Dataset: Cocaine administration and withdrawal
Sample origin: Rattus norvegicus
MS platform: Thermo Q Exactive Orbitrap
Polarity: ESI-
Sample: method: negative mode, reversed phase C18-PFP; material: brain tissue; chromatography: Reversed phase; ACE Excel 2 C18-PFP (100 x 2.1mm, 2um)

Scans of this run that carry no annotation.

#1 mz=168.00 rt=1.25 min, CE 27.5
strong (>30%): 123.99 148.03
weak (<5%): 122.96 168.13

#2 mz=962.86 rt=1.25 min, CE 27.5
strong (>30%): 827.30
medium (5-30%): 638.91 646.49 665.02 707.23 767.08 826.65 913.35
weak (<5%): 681.31 749.12 794.25 808.54 843.06 914.84

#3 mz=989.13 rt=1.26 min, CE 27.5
strong (>30%): 485.21 665.05 827.10
medium (5-30%): 323.17 604.92 707.20 749.03 766.98 869.21 911.06
weak (<5%): 383.14 545.20 587.12 928.62 929.24 971.24

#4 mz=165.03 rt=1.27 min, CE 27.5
strong (>30%): 137.01 164.88
medium (5-30%): 120.76 137.99 149.06
weak (<5%): 122.06 147.03

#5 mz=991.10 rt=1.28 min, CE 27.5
strong (>30%): 485.24 486.18 665.05 666.04 827.22 828.05 912.07
medium (5-30%): 383.16 605.01 606.03 708.32 749.08 750.04 767.96 870.32 911.37 930.08
weak (<5%): 767.06

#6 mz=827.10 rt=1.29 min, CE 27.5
strong (>30%): 383.12 485.27 503.00 545.18 605.08 665.15 749.15
medium (5-30%): 341.08 384.27 442.89 574.90 586.84 647.21 664.48 707.12 766.99 809.08
weak (<5%): 604.37

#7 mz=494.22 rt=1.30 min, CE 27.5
strong (>30%): 160.96 434.24 455.19 464.00 476.06 485.20
medium (5-30%): 245.19 277.03 289.17 368.03 370.25 383.13 406.37 414.67 421.01 459.78 475.04 476.82

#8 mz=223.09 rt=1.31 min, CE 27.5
strong (>30%): 205.11 205.95

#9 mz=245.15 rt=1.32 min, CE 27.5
strong (>30%): 203.00
medium (5-30%): 185.03 204.17 228.08
weak (<5%): 159.05 201.21 227.02

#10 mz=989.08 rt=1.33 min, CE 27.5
strong (>30%): 485.23 665.06 827.07
medium (5-30%): 503.00 545.16 605.00 707.20 749.21 766.98 869.22 911.23 929.05
weak (<5%): 340.92 383.14 574.79 587.09 647.17 748.59

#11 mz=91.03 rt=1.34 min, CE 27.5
strong (>30%): 90.95
medium (5-30%): 59.08 70.91 88.96

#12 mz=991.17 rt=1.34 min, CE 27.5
strong (>30%): 665.02 666.05 827.00 828.01 912.15
medium (5-30%): 502.98 504.10 545.28 604.98 606.02 708.25 749.02 750.01 767.08 768.01 870.34 930.11 972.22
